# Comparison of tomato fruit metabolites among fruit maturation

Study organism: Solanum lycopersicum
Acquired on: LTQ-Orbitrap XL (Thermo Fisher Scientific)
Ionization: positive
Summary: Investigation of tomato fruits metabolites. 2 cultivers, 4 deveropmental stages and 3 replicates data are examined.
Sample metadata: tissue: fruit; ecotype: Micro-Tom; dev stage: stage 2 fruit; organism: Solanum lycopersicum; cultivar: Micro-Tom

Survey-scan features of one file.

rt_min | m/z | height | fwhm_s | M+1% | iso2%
10.50 | 728.171 | 1.2e5 | 11 | 67 | -
10.50 | 964.380 | 6.8e4 | 20 | 27 | -
10.50 | 1116.204 | 6.7e4 | 16 | 87 | 37
10.50 | 217.542 | 6.0e4 | 22 | - | -
10.50 | 366.087 | 5.1e4 | 9 | - | -
10.52 | 731.180 | 1.5e5 | 16 | 35 | -
10.52 | 225.528 | 1.2e5 | 17 | 16 | -
10.52 | 762.109 | 1.0e5 | 17 | - | -
10.52 | 419.073 | 9.4e4 | 25 | - | -
10.52 | 551.625 | 7.2e4 | 14 | - | -
10.52 | 1087.251 | 6.9e4 | 14 | - | -
10.52 | 393.058 | 6.3e4 | 19 | - | -
10.52 | 226.547 | 5.5e4 | 14 | - | -
10.52 | 425.066 | 5.1e4 | 27 | - | -
10.52 | 337.092 | 4.5e4 | 17 | - | -
10.55 | 355.110 | 2.8e5 | 18 | - | -
10.55 | 808.360 | 1.3e5 | 10 | 33 | -
10.55 | 494.187 | 1.3e5 | 14 | 23 | -
10.55 | 355.139 | 4.6e4 | 19 | - | -
10.55 | 736.157 | 4.4e4 | 14 | 91 | -
10.57 | 774.282 | 2.3e5 | 8 | 37 | 10
10.57 | 454.019 | 1.3e5 | 27 | - | -
10.57 | 274.201 | 8.8e4 | 16 | - | -
10.57 | 355.089 | 7.2e4 | 10 | - | -
10.57 | 238.055 | 6.2e4 | 14 | - | -
10.57 | 471.071 | 4.3e4 | 19 | - | -
10.59 | 448.218 | 7.0e4 | 14 | - | -
10.61 | 822.339 | 1.2e5 | 8 | 32 | -
10.61 | 1014.366 | 1.2e5 | 10 | 57 | 17
10.61 | 677.255 | 4.9e4 | 10 | - | -
10.61 | 235.175 | 4.4e4 | 14 | - | -
10.64 | 295.102 | 2.2e5 | 13 | 11 | -
10.64 | 508.202 | 1.3e5 | 11 | 27 | -
10.64 | 725.313 | 9.3e4 | 10 | 42 | -
10.64 | 403.160 | 5.5e4 | 16 | - | -
10.64 | 271.118 | 5.0e4 | 13 | - | -
10.64 | 259.081 | 4.0e4 | 17 | - | -
10.66 | 806.308 | 1.5e5 | 10 | 41 | -
10.66 | 276.181 | 1.4e5 | 16 | 16 | -
10.66 | 456.071 | 3.9e4 | 13 | - | -
10.69 | 160.133 | 1.3e5 | 12 | - | -
10.69 | 177.055 | 1.1e5 | 14 | - | -
10.69 | 218.102 | 8.5e4 | 16 | - | -
10.71 | 565.291 | 1.1e5 | 11 | 50 | -
10.71 | 322.186 | 1.1e5 | 15 | 22 | -
10.74 | 223.118 | 8.3e4 | 11 | - | -
10.74 | 125.023 | 6.3e4 | 9 | - | -
10.74 | 146.053 | 6.0e4 | 11 | - | -
10.74 | 223.096 | 5.5e4 | 15 | - | -
10.74 | 150.020 | 4.9e4 | 8 | - | -
10.74 | 407.191 | 4.0e4 | 9 | - | -
10.76 | 130.050 | 3.1e5 | 11 | 5 | -
10.76 | 852.313 | 2.6e5 | 10 | 38 | 9
10.76 | 204.087 | 2.2e5 | 8 | - | -
10.76 | 230.102 | 1.7e5 | 8 | - | -
10.76 | 238.071 | 1.2e5 | 8 | - | -
10.76 | 325.113 | 1.2e5 | 10 | - | -
10.76 | 385.092 | 1.1e5 | 12 | - | -
10.76 | 161.044 | 9.9e4 | 9 | - | -
10.76 | 212.092 | 8.4e4 | 9 | - | -
10.76 | 414.045 | 8.2e4 | 13 | - | -
10.76 | 377.196 | 6.7e4 | 13 | 63 | -
10.76 | 254.102 | 6.3e4 | 9 | - | -
10.76 | 251.034 | 5.2e4 | 9 | - | -
10.76 | 166.086 | 5.1e4 | 11 | - | -
10.76 | 556.148 | 4.9e4 | 13 | - | -
10.79 | 241.107 | 2.1e5 | 15 | 12 | -
10.79 | 522.218 | 1.5e5 | 12 | 21 | -
10.79 | 340.160 | 1.3e5 | 18 | 16 | -
10.79 | 434.202 | 4.1e4 | 17 | - | -
10.82 | 295.165 | 2.3e5 | 12 | 17 | -
10.82 | 344.170 | 6.2e4 | 15 | - | -
10.88 | 195.088 | 2.7e5 | 37 | - | -
10.88 | 335.134 | 2.4e5 | 14 | 17 | -
10.88 | 177.112 | 9.8e4 | 14 | - | -
10.88 | 822.303 | 8.4e4 | 14 | 42 | -
10.88 | 457.112 | 7.8e4 | 14 | - | -
10.88 | 199.180 | 6.2e4 | 52 | - | -
10.88 | 159.102 | 5.3e4 | 18 | - | -
10.91 | 353.144 | 1.7e5 | 14 | 12 | -
10.91 | 773.214 | 1.1e5 | 13 | 33 | -
10.91 | 449.108 | 6.2e4 | 9 | 21 | -
10.91 | 131.086 | 5.4e4 | 11 | - | -
10.91 | 411.162 | 5.0e4 | 13 | - | -
10.94 | 434.238 | 1.2e5 | 15 | 19 | -
10.97 | 904.265 | 4.6e4 | 16 | 39 | -
11.00 | 549.254 | 2.0e5 | 13 | 23 | -
11.00 | 387.201 | 1.3e5 | 13 | 18 | -
11.00 | 157.086 | 1.3e5 | 16 | - | -
11.00 | 337.149 | 6.4e4 | 13 | - | -
11.00 | 390.061 | 4.0e4 | 13 | - | -
11.00 | 391.069 | 3.9e4 | 15 | - | -
11.00 | 158.961 | 3.8e4 | 24 | - | -
11.03 | 382.207 | 8.5e4 | 11 | - | -
11.03 | 359.131 | 5.3e4 | 13 | - | -
11.03 | 318.227 | 4.2e4 | 28 | - | -
11.06 | 380.191 | 4.8e4 | 22 | - | -
11.06 | 131.034 | 4.7e4 | 16 | - | -
11.09 | 130.050 | 3.0e5 | 11 | - | -
11.09 | 374.145 | 1.9e5 | 13 | 17 | -
11.09 | 194.081 | 1.7e5 | 11 | - | -
11.09 | 238.071 | 1.3e5 | 9 | - | -
11.09 | 212.092 | 1.0e5 | 11 | - | -
11.09 | 223.118 | 8.1e4 | 11 | - | -
11.09 | 280.995 | 7.1e4 | 16 | - | -
11.09 | 408.223 | 6.2e4 | 16 | - | -
11.09 | 391.196 | 4.8e4 | 9 | - | -
11.09 | 400.218 | 4.2e4 | 11 | - | -
11.09 | 248.113 | 3.9e4 | 11 | - | -
11.09 | 327.217 | 3.8e4 | 11 | - | -
11.12 | 180.087 | 3.4e5 | 11 | - | -
11.12 | 198.097 | 3.0e5 | 11 | 8 | -
11.12 | 204.087 | 2.1e5 | 11 | - | -
11.12 | 230.102 | 1.8e5 | 9 | - | -
11.12 | 325.113 | 1.2e5 | 9 | - | -
11.12 | 161.044 | 1.1e5 | 9 | - | -
11.12 | 385.092 | 9.7e4 | 13 | - | -
11.12 | 414.045 | 8.0e4 | 13 | - | -
11.12 | 113.023 | 7.6e4 | 14 | - | -
11.12 | 251.034 | 6.8e4 | 16 | - | -
11.12 | 125.023 | 5.6e4 | 13 | - | -
11.12 | 200.044 | 5.5e4 | 15 | - | -
11.12 | 166.086 | 4.7e4 | 9 | - | -
11.12 | 198.682 | 4.3e4 | 22 | - | -
11.12 | 225.035 | 3.9e4 | 11 | - | -
11.15 | 207.065 | 1.1e5 | 13 | - | -
11.15 | 387.128 | 8.7e4 | 13 | - | -
11.15 | 409.110 | 5.2e4 | 13 | - | -
11.15 | 432.186 | 4.8e4 | 13 | - | -
11.15 | 404.191 | 4.5e4 | 13 | - | -
11.15 | 207.102 | 4.1e4 | 13 | - | -
11.21 | 502.239 | 2.9e5 | 13 | 21 | -
11.21 | 201.008 | 2.4e5 | 419 | - | -
11.21 | 394.243 | 1.3e5 | 11 | 14 | -
11.21 | 141.959 | 1.3e5 | 418 | - | -
11.21 | 510.182 | 5.9e4 | 10 | - | -
11.21 | 364.233 | 5.4e4 | 416 | - | -
11.21 | 155.003 | 5.0e4 | 26 | - | -
11.21 | 232.191 | 4.9e4 | 13 | - | -
11.21 | 406.243 | 4.3e4 | 17 | - | -
11.25 | 276.217 | 1.6e5 | 17 | 15 | -
11.28 | 179.070 | 7.0e4 | 15 | - | -
11.31 | 362.181 | 8.4e4 | 13 | - | -
11.31 | 456.136 | 5.8e4 | 15 | 20 | -
11.31 | 235.175 | 3.8e4 | 28 | - | -
11.34 | 177.668 | 1.4e5 | 5 | - | -
11.34 | 470.123 | 4.0e4 | 15 | - | -
11.37 | 198.097 | 2.9e5 | 10 | - | -
11.37 | 130.050 | 2.6e5 | 11 | - | -
11.37 | 160.141 | 2.4e5 | 5 | - | -
11.37 | 230.102 | 1.6e5 | 10 | - | -
11.37 | 194.081 | 1.5e5 | 11 | - | -
11.37 | 325.113 | 1.3e5 | 10 | - | -
11.37 | 238.071 | 1.2e5 | 10 | - | -
11.37 | 161.044 | 9.6e4 | 13 | - | -
11.37 | 223.118 | 8.9e4 | 10 | - | -
11.37 | 212.092 | 8.4e4 | 10 | - | -
11.37 | 254.102 | 5.8e4 | 12 | - | -
11.37 | 279.988 | 5.4e4 | 13 | - | -
11.37 | 200.044 | 5.0e4 | 8 | - | -
11.39 | 204.087 | 2.2e5 | 10 | 10 | 7
11.39 | 548.197 | 7.8e4 | 14 | 34 | -
11.39 | 428.155 | 6.2e4 | 10 | - | -
11.39 | 177.162 | 4.9e4 | 10 | - | -
11.39 | 177.171 | 4.6e4 | 4 | - | -
11.42 | 276.180 | 1.2e5 | 15 | 15 | -
11.42 | 211.133 | 1.1e5 | 16 | - | -
11.42 | 379.100 | 4.7e4 | 16 | - | -
11.44 | 390.741 | 8.3e4 | 8 | 48 | -
11.44 | 133.101 | 5.0e4 | 13 | - | -
11.44 | 904.266 | 4.3e4 | 11 | - | -
11.46 | 279.243 | 6.2e4 | 14 | - | -
11.46 | 112.112 | 5.6e4 | 16 | - | -
11.46 | 168.657 | 5.4e4 | 10 | - | -
11.48 | 597.181 | 3.3e5 | 14 | 32 | 6
11.48 | 129.139 | 2.4e5 | 14 | - | -
11.48 | 374.144 | 2.1e5 | 14 | 17 | -
11.48 | 442.192 | 9.8e4 | 13 | - | -
11.48 | 193.122 | 4.3e4 | 16 | - | -
11.48 | 168.651 | 4.2e4 | 8 | - | -
11.48 | 394.095 | 3.9e4 | 11 | - | -
11.48 | 391.196 | 3.8e4 | 16 | - | -
11.51 | 822.303 | 1.4e5 | 11 | 39 | -
11.51 | 394.243 | 1.2e5 | 11 | 17 | -
11.51 | 371.254 | 1.1e5 | 10 | 41 | -
11.51 | 407.155 | 9.0e4 | 13 | - | -
11.51 | 187.133 | 8.8e4 | 10 | - | -
11.51 | 408.223 | 7.6e4 | 11 | - | -
11.51 | 475.211 | 5.4e4 | 10 | - | -
11.51 | 354.325 | 5.0e4 | 13 | - | -
11.51 | 198.682 | 5.0e4 | 17 | - | -
11.51 | 197.117 | 4.9e4 | 67 | - | -
11.51 | 205.143 | 4.1e4 | 9 | - | -
11.53 | 367.196 | 7.8e4 | 10 | - | -
11.56 | 130.050 | 2.5e5 | 10 | - | -
11.56 | 198.097 | 2.4e5 | 10 | 6 | -
11.56 | 194.081 | 1.3e5 | 12 | - | -
11.56 | 325.113 | 1.0e5 | 13 | - | -
11.56 | 389.155 | 8.6e4 | 12 | - | -
11.56 | 212.092 | 7.4e4 | 10 | - | -
11.56 | 427.136 | 5.5e4 | 25 | - | -
11.56 | 210.076 | 5.3e4 | 12 | - | -
11.56 | 178.676 | 4.5e4 | 7 | - | -
11.56 | 384.223 | 4.2e4 | 11 | - | -
11.58 | 230.102 | 1.6e5 | 10 | - | -
11.58 | 476.140 | 1.2e5 | 15 | 19 | -
11.58 | 422.202 | 7.4e4 | 15 | 21 | -
11.58 | 534.182 | 7.2e4 | 13 | 34 | -
11.58 | 166.086 | 6.6e4 | 12 | - | -
11.58 | 279.988 | 5.0e4 | 10 | - | -
11.58 | 327.233 | 4.5e4 | 24 | - | -
11.60 | 180.087 | 2.4e5 | 10 | - | -
11.60 | 204.087 | 2.0e5 | 10 | - | -
11.60 | 238.071 | 1.2e5 | 12 | - | -
11.60 | 385.092 | 7.4e4 | 13 | - | -
11.60 | 146.053 | 6.3e4 | 10 | - | -
11.63 | 404.228 | 1.8e5 | 14 | - | -
11.63 | 202.090 | 1.3e5 | 39 | - | -
11.63 | 442.228 | 7.4e4 | 9 | - | -
11.63 | 308.113 | 5.2e4 | 15 | - | -
11.63 | 198.679 | 4.3e4 | 17 | - | -
11.63 | 353.171 | 4.0e4 | 11 | - | -
11.65 | 274.201 | 2.4e5 | 14 | 14 | -
11.65 | 432.259 | 1.2e5 | 14 | 19 | -
11.65 | 161.149 | 1.2e5 | 16 | 24 | -
11.65 | 905.256 | 6.8e4 | 9 | 43 | -
11.65 | 506.187 | 4.3e4 | 12 | - | -
11.68 | 792.402 | 4.6e4 | 11 | - | -
11.68 | 214.067 | 4.2e4 | 14 | - | -
11.68 | 435.242 | 4.2e4 | 26 | - | -
11.71 | 163.039 | 2.6e5 | 16 | 10 | -
11.71 | 369.191 | 1.3e5 | 13 | 19 | -
11.71 | 295.102 | 5.8e4 | 11 | - | -
11.71 | 193.071 | 4.6e4 | 19 | - | -
11.73 | 209.117 | 2.4e5 | 16 | 20 | -
11.73 | 794.381 | 1.6e5 | 11 | 42 | -
11.73 | 443.100 | 1.0e5 | 13 | - | -
11.73 | 442.092 | 8.5e4 | 13 | - | -
11.73 | 788.391 | 6.0e4 | 8 | - | -
11.73 | 251.149 | 5.4e4 | 11 | - | -
11.76 | 434.238 | 1.4e5 | 23 | - | -
11.76 | 191.107 | 9.8e4 | 16 | - | -
11.76 | 413.139 | 5.6e4 | 11 | - | -
11.76 | 432.223 | 4.5e4 | 15 | - | -
11.76 | 227.123 | 4.5e4 | 10 | - | -
11.76 | 227.132 | 4.4e4 | 10 | - | -
11.76 | 378.045 | 4.4e4 | 6 | - | -
11.79 | 411.162 | 1.8e5 | 23 | 27 | -
11.82 | 225.112 | 8.2e4 | 27 | - | -
11.82 | 404.191 | 7.5e4 | 11 | - | -
11.82 | 329.105 | 6.1e4 | 16 | - | -
11.82 | 387.165 | 6.0e4 | 11 | - | -
11.82 | 364.142 | 5.0e4 | 15 | - | -
11.82 | 498.197 | 3.8e4 | 11 | - | -
11.84 | 198.097 | 3.1e5 | 10 | - | -
11.84 | 180.087 | 2.6e5 | 10 | - | -
11.84 | 204.087 | 2.1e5 | 10 | 8 | -
11.84 | 340.160 | 2.0e5 | 12 | 15 | -
11.84 | 392.191 | 1.4e5 | 10 | - | -
11.84 | 556.239 | 1.3e5 | 12 | 21 | -
11.84 | 161.044 | 1.0e5 | 10 | - | -
11.84 | 325.113 | 1.0e5 | 12 | - | -
11.84 | 213.112 | 8.4e4 | 13 | - | -
11.84 | 223.118 | 7.6e4 | 12 | - | -
11.84 | 198.680 | 4.6e4 | 32 | - | -
11.87 | 130.050 | 2.3e5 | 12 | - | -
11.87 | 230.102 | 1.8e5 | 10 | 11 | -
11.87 | 238.071 | 1.3e5 | 10 | - | -
11.87 | 414.045 | 8.4e4 | 8 | - | -
11.87 | 212.092 | 7.8e4 | 12 | - | -
11.87 | 200.044 | 6.5e4 | 20 | - | -
11.87 | 341.138 | 5.7e4 | 12 | - | -
11.87 | 146.053 | 5.6e4 | 12 | - | -
11.87 | 279.988 | 4.9e4 | 15 | - | -
11.87 | 280.995 | 4.9e4 | 12 | - | -
11.87 | 464.213 | 4.3e4 | 13 | - | -
11.90 | 474.260 | 7.3e4 | 10 | - | -
11.93 | 225.149 | 3.3e5 | 14 | 12 | -
11.93 | 189.127 | 2.8e5 | 12 | 13 | -
11.93 | 195.088 | 2.7e5 | 12 | - | -
11.96 | 404.228 | 3.3e5 | 12 | 19 | -
11.96 | 382.207 | 1.0e5 | 14 | - | -
11.96 | 185.117 | 5.4e4 | 17 | - | -
12.01 | 473.195 | 4.0e4 | 14 | - | -
12.01 | 304.175 | 3.9e4 | 64 | - | -
12.04 | 276.217 | 2.4e5 | 22 | 14 | -
12.04 | 212.092 | 8.0e4 | 10 | - | -
12.04 | 437.202 | 5.8e4 | 12 | - | -
12.04 | 440.148 | 4.2e4 | 10 | - | -
12.07 | 198.097 | 3.3e5 | 10 | - | -
12.07 | 180.087 | 2.7e5 | 10 | - | -
12.07 | 487.192 | 2.4e5 | 10 | 25 | -
12.07 | 130.050 | 2.2e5 | 12 | - | -
12.07 | 230.102 | 1.7e5 | 10 | - | -
12.07 | 325.139 | 1.4e5 | 10 | - | -
12.07 | 627.156 | 1.4e5 | 10 | 24 | -
12.07 | 504.219 | 1.2e5 | 10 | 21 | -
12.07 | 280.995 | 7.6e4 | 10 | - | -
12.07 | 391.196 | 4.9e4 | 10 | - | -
12.07 | 198.683 | 4.1e4 | 23 | - | -
12.07 | 419.191 | 3.9e4 | 9 | - | -
12.10 | 204.087 | 2.1e5 | 10 | 8 | -
12.10 | 238.071 | 1.0e5 | 10 | 14 | -
12.10 | 385.092 | 9.5e4 | 40 | - | -
12.10 | 161.044 | 8.9e4 | 10 | - | -
12.10 | 223.118 | 8.4e4 | 10 | - | -
12.10 | 414.045 | 8.1e4 | 26 | - | -
12.10 | 251.034 | 5.8e4 | 12 | - | -
12.10 | 388.254 | 4.9e4 | 12 | - | -
12.15 | 596.255 | 5.1e4 | 10 | - | -
12.15 | 852.313 | 4.8e4 | 12 | - | -
12.19 | 195.088 | 2.8e5 | 30 | - | -
12.19 | 387.128 | 2.0e5 | 12 | 18 | -
12.19 | 404.155 | 1.6e5 | 14 | 18 | -
12.19 | 207.065 | 1.3e5 | 16 | 10 | -
12.19 | 230.175 | 1.3e5 | 12 | 15 | -
12.19 | 626.229 | 5.1e4 | 12 | - | -
12.21 | 613.170 | 1.1e5 | 16 | 27 | -
12.21 | 356.191 | 7.9e4 | 12 | 19 | -
12.21 | 524.234 | 6.2e4 | 11 | - | -
12.21 | 406.243 | 6.2e4 | 12 | - | -
12.21 | 475.211 | 5.0e4 | 25 | 29 | -
12.21 | 535.239 | 4.7e4 | 12 | - | -
12.21 | 584.255 | 4.5e4 | 11 | - | -
12.21 | 390.643 | 4.4e4 | 12 | - | -
12.21 | 499.145 | 4.4e4 | 12 | - | -
12.21 | 209.154 | 4.1e4 | 12 | - | -
12.24 | 806.308 | 4.9e4 | 11 | - | -
12.24 | 390.139 | 4.4e4 | 13 | - | -
12.28 | 161.044 | 8.8e4 | 14 | - | -
12.28 | 400.218 | 8.6e4 | 13 | - | -
12.28 | 246.170 | 5.0e4 | 85 | - | -
12.28 | 198.685 | 4.0e4 | 29 | - | -
12.30 | 198.097 | 3.1e5 | 14 | 6 | 4
12.30 | 320.243 | 9.7e4 | 14 | 20 | -
12.30 | 223.118 | 7.4e4 | 12 | - | -
12.30 | 151.039 | 4.2e4 | 43 | - | -
12.30 | 348.202 | 3.8e4 | 59 | - | -
12.33 | 180.087 | 2.9e5 | 14 | 7 | -
12.33 | 204.087 | 2.3e5 | 12 | 8 | -
12.33 | 230.102 | 1.9e5 | 12 | - | -
12.33 | 816.350 | 1.3e5 | 11 | 37 | -
12.33 | 212.092 | 8.1e4 | 14 | - | -
12.33 | 480.171 | 5.3e4 | 14 | - | -
12.33 | 125.023 | 4.9e4 | 14 | - | -
12.33 | 225.035 | 4.2e4 | 46 | - | -
12.36 | 194.081 | 1.3e5 | 14 | - | -
12.36 | 238.071 | 1.1e5 | 12 | 10 | -
12.36 | 200.044 | 5.8e4 | 14 | - | -
12.39 | 199.097 | 4.6e4 | 20 | - | -
12.39 | 207.102 | 3.9e4 | 11 | - | -
12.42 | 638.229 | 2.5e5 | 13 | 27 | -
12.42 | 361.149 | 1.6e5 | 11 | 19 | -
12.42 | 193.086 | 5.9e4 | 22 | - | -
12.42 | 235.185 | 5.5e4 | 132 | - | -
12.42 | 404.191 | 5.3e4 | 11 | - | -
12.42 | 523.202 | 4.8e4 | 11 | - | -
12.45 | 420.186 | 9.8e4 | 14 | 23 | -
12.45 | 286.111 | 4.0e4 | 11 | - | -
12.48 | 527.286 | 9.8e4 | 11 | 28 | -
12.48 | 413.207 | 5.5e4 | 12 | - | -
12.48 | 456.171 | 4.8e4 | 12 | - | -
12.52 | 274.201 | 1.2e5 | 14 | - | -
12.52 | 528.207 | 5.0e4 | 12 | 27 | -
12.55 | 280.995 | 6.3e4 | 17 | - | -
12.55 | 889.261 | 5.2e4 | 10 | - | -
12.57 | 195.088 | 2.8e5 | 17 | - | -
12.57 | 325.113 | 8.9e4 | 15 | - | -
12.57 | 279.988 | 6.3e4 | 17 | - | -
12.57 | 635.248 | 5.1e4 | 12 | - | -
12.57 | 265.023 | 4.2e4 | 46 | - | -
12.57 | 151.039 | 4.1e4 | 27 | - | -
12.60 | 385.092 | 9.1e4 | 25 | - | -
12.60 | 628.245 | 7.1e4 | 12 | 33 | -
12.60 | 640.245 | 5.8e4 | 12 | 28 | -
12.63 | 163.060 | 3.4e5 | 16 | 6 | -
12.63 | 204.087 | 2.0e5 | 16 | 10 | -
12.63 | 238.071 | 1.1e5 | 14 | - | -
12.63 | 384.223 | 1.0e5 | 10 | - | -
12.63 | 223.118 | 6.6e4 | 16 | - | -
12.63 | 336.155 | 6.6e4 | 12 | 35 | -
12.63 | 436.254 | 6.3e4 | 23 | - | -
12.63 | 414.045 | 6.2e4 | 25 | - | -
12.63 | 582.276 | 6.1e4 | 19 | 35 | -
12.63 | 340.197 | 6.0e4 | 14 | - | -
12.63 | 205.143 | 4.7e4 | 12 | - | -
12.63 | 378.045 | 3.8e4 | 42 | - | -
12.66 | 130.050 | 2.1e5 | 16 | - | -
12.66 | 211.133 | 1.8e5 | 25 | 16 | -
12.66 | 230.102 | 1.7e5 | 16 | - | -
12.66 | 382.207 | 1.2e5 | 10 | - | -
12.66 | 445.134 | 1.1e5 | 12 | 17 | -
12.66 | 390.139 | 6.1e4 | 15 | 73 | -
12.66 | 115.039 | 6.0e4 | 31 | - | -
12.66 | 203.128 | 4.3e4 | 12 | - | -
12.66 | 248.113 | 4.0e4 | 27 | - | -
12.66 | 235.186 | 3.9e4 | 25 | - | -
12.69 | 198.097 | 3.1e5 | 16 | 7 | -
12.69 | 180.087 | 2.9e5 | 14 | 6 | -
12.69 | 391.196 | 1.3e5 | 19 | 16 | -
